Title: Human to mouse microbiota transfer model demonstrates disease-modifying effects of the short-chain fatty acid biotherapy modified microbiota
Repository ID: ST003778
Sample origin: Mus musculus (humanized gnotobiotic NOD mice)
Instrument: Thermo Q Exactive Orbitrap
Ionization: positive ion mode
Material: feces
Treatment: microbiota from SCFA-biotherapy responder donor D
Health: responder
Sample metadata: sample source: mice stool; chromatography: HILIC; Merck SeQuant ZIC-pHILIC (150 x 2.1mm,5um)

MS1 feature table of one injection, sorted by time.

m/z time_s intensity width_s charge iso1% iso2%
198.0878 682 2.6e6 17 - - -
296.0740 682 1.9e6 16 - - -
182.1028 683 2.2e6 14 - - -
309.1078 683 1.8e6 37 - - -
336.1923 683 1.7e6 17 - - -
350.1365 683 1.4e6 30 - - -
157.0976 683 1.3e6 22 - - -
156.0725 684 5.4e6 14 1 14 -
277.1184 684 4.1e6 17 - - -
357.1647 684 2.9e6 33 - - -
483.2469 684 1.7e6 13 - - -
180.0871 684 1.6e6 24 - - -
280.1402 685 4.5e6 39 - - -
111.0555 685 3.1e6 14 - - -
413.1555 685 1.2e6 31 - - -
203.0924 685 1.1e6 20 - - -
241.1072 686 2.4e6 17 - - -
341.1709 686 1.5e6 33 - - -
159.0769 686 1.5e6 12 - - -
314.1720 687 1.8e6 16 - - -
344.0924 687 1.2e6 20 - - -
391.1882 688 2.0e6 21 - - -
274.1283 688 1.8e6 66 - - -
263.0895 688 1.7e6 15 - - -
170.0430 688 1.1e6 7 - - -
186.0878 689 2.3e6 19 - - -
251.1396 689 2.0e6 22 - - -
282.1088 689 1.4e6 43 - - -
224.0923 690 4.0e6 29 - - -
286.1414 690 2.9e6 24 - - -
227.1395 690 2.6e6 18 - - -
382.1613 690 1.8e6 16 - - -
441.2096 690 1.2e6 18 - - -
343.1631 690 5.8e6 18 - - -
206.0666 690 4.3e6 14 - - -
180.0773 690 2.8e6 14 - - -
241.0820 690 2.0e6 16 - - -
454.1936 690 1.1e6 24 - - -
138.0553 693 3.5e6 25 - - -
276.1436 693 2.3e6 27 - - -
178.1079 693 2.0e6 41 - - -
315.1177 694 2.7e6 21 - - -
173.0562 694 1.7e6 11 - - -
385.1722 694 1.5e6 28 - - -
335.1347 694 1.2e6 15 - - -
189.1469 695 1.5e6 15 - - -
293.1136 696 2.4e6 29 - - -
189.1379 696 1.9e6 17 - - -
434.1659 696 1.4e6 37 - - -
305.1350 696 1.2e6 34 - - -
320.1633 697 3.7e6 16 - - -
140.0822 697 3.2e6 12 - - -
127.0729 697 2.6e6 16 - - -
316.1377 697 2.5e6 30 - - -
257.1131 697 2.2e6 65 - - -
270.1092 697 1.6e6 22 - - -
314.1443 697 1.4e6 11 - - -
245.0831 697 1.4e6 14 - - -
275.0742 697 1.3e6 16 - - -
276.1204 697 1.3e6 16 - - -
344.1678 697 1.1e6 32 - - -
256.1298 698 3.7e6 33 - - -
176.1287 698 3.3e6 16 - - -
189.1537 698 3.2e6 6 - - -
197.0927 698 3.0e6 26 - - -
189.1062 698 2.6e6 14 - - -
172.0973 698 1.8e6 38 - - -
189.0884 698 1.7e6 7 - - -
298.1149 698 1.7e6 16 - - -
231.1342 698 1.6e6 20 - - -
414.2030 699 2.8e6 20 1 31 -
173.1289 699 2.1e6 12 - - -
303.0650 699 2.0e6 17 - - -
240.1233 699 2.0e6 17 - - -
409.1736 699 1.1e6 40 - - -
255.0969 700 1.9e6 30 - - -
217.0690 700 1.5e6 22 - - -
127.0393 700 1.4e6 40 - - -
233.1132 701 2.0e6 17 - - -
349.1613 701 2.0e6 12 - - -
289.1130 701 1.5e6 36 - - -
329.1713 701 1.4e6 52 - - -
215.1396 701 1.3e6 43 - - -
138.1029 701 1.1e6 23 - - -
211.1061 702 5.3e6 16 - - -
251.1030 702 5.3e6 17 - - -
224.1133 702 3.0e6 69 - - -
153.0550 702 1.1e6 22 - - -
166.0501 702 1.1e6 16 - - -
185.0644 703 5.5e6 38 - - -
223.1009 703 1.4e6 5 - - -
388.1225 703 1.2e6 21 - - -
177.0876 704 4.3e6 17 - - -
310.1770 704 1.4e6 20 - - -
207.0870 704 1.4e6 27 - - -
271.0925 704 1.3e6 18 - - -
178.0716 704 1.3e6 32 - - -
184.1086 705 4.3e6 15 - - -
214.1080 705 2.9e6 16 - - -
274.1043 705 2.2e6 16 - - -
